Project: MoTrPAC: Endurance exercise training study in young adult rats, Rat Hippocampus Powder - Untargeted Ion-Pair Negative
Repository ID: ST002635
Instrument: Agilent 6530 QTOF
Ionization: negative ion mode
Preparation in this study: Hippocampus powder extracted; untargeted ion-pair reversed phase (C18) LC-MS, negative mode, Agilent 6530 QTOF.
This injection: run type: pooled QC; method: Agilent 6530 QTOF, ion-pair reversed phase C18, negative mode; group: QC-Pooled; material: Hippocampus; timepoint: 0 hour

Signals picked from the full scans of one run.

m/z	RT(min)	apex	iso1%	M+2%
481.018	6.85	2.5e3	-	-
824.992	6.85	2.4e3	-	-
406.941	6.85	2.4e3	-	-
842.957	6.85	2.1e3	-	-
349.984	6.85	2.1e3	-	-
1059.008	6.85	1.9e3	-	-
1179.077	6.85	1.8e3	88	-
862.940	6.85	1.8e3	-	-
1103.571	6.85	1.8e3	109	-
927.969	6.85	1.8e3	-	-
905.992	6.85	1.8e3	-	-
962.035	6.85	1.7e3	-	-
567.019	6.85	1.7e3	-	-
80.905	6.85	1.4e3	-	-
228.063	6.85	1.4e3	-	-
1170.596	6.87	4.5e3	72	-
986.031	6.87	4.1e3	39	-
1159.607	6.87	4.0e3	138	-
1122.591	6.87	3.0e3	84	-
1056.004	6.87	2.8e3	53	-
1084.603	6.87	2.4e3	110	-
1181.585	6.87	2.3e3	111	-
1189.567	6.87	2.3e3	80	-
665.971	6.87	2.3e3	-	-
508.020	6.87	2.2e3	-	-
1092.582	6.87	2.0e3	122	-
1066.057	6.87	1.9e3	-	-
737.924	6.87	1.9e3	-	-
920.099	6.87	1.9e3	-	-
1095.947	6.87	1.7e3	-	-
1095.589	6.87	1.5e3	-	-
1183.569	6.87	1.4e3	-	-
1145.569	6.87	1.4e3	-	-
1149.988	6.87	1.4e3	-	-
128.999	6.87	1.3e3	-	-
734.936	6.87	1.3e3	-	-
654.015	6.87	1.3e3	-	-
78.906	6.87	1.2e3	-	-
498.023	6.89	5.1e3	-	-
143.024	6.89	4.5e3	-	-
325.939	6.89	3.9e3	29	-
980.865	6.89	3.2e3	32	-
1133.584	6.89	3.1e3	91	-
1073.616	6.89	3.0e3	97	-
159.983	6.89	2.4e3	-	-
288.020	6.89	2.3e3	-	-
128.015	6.89	2.1e3	-	-
740.923	6.89	1.9e3	-	-
738.924	6.89	1.5e3	-	-
177.007	6.89	1.3e3	-	-
1040.037	6.90	3.8e3	42	-
1141.583	6.90	2.2e3	-	-
806.931	6.90	1.2e3	-	-
520.014	6.90	1.2e3	-	-
747.014	6.92	5.3e3	-	-
1091.992	6.92	5.0e3	53	-
754.981	6.92	4.3e3	-	-
1037.031	6.92	3.6e3	-	-
940.979	6.92	3.4e3	-	-
1098.002	6.92	3.1e3	-	-
956.945	6.92	2.2e3	-	-
633.942	6.92	1.7e3	-	-
667.022	6.92	1.7e3	-	-
805.011	6.92	1.5e3	-	-
962.957	6.92	1.3e3	-	-
1092.076	6.95	4.4e3	-	-
937.031	6.97	1.5e3	-	-
589.993	6.99	4.5e3	-	-
356.953	6.99	3.3e3	-	-
708.002	6.99	2.7e3	-	-
618.884	6.99	2.5e3	-	-
300.050	6.99	2.0e3	-	-
553.994	6.99	2.0e3	-	-
178.885	6.99	1.9e3	-	-
1149.064	6.99	1.9e3	-	-
1129.026	6.99	1.8e3	-	-
746.042	6.99	1.8e3	-	-
687.967	6.99	1.7e3	-	-
498.058	6.99	1.6e3	-	-
598.045	6.99	1.5e3	-	-
911.957	6.99	1.4e3	-	-
1017.046	6.99	1.4e3	-	-
569.013	6.99	1.4e3	-	-
463.038	6.99	1.3e3	-	-
244.961	7.00	4.3e3	-	-
558.079	7.00	4.0e3	-	-
78.960	7.00	4.0e3	-	-
484.912	7.00	3.6e3	-	-
933.939	7.00	2.6e3	-	-
955.971	7.00	2.0e3	-	-
752.863	7.00	2.0e3	-	-
805.983	7.00	1.8e3	-	-
290.959	7.00	1.7e3	-	-
953.975	7.00	1.6e3	-	-
850.836	7.00	1.2e3	-	-
490.933	7.02	4.1e3	-	-
96.970	7.02	3.2e3	-	-
378.936	7.02	2.8e3	-	-
350.110	7.02	2.1e3	-	-
624.910	7.02	1.9e3	-	-
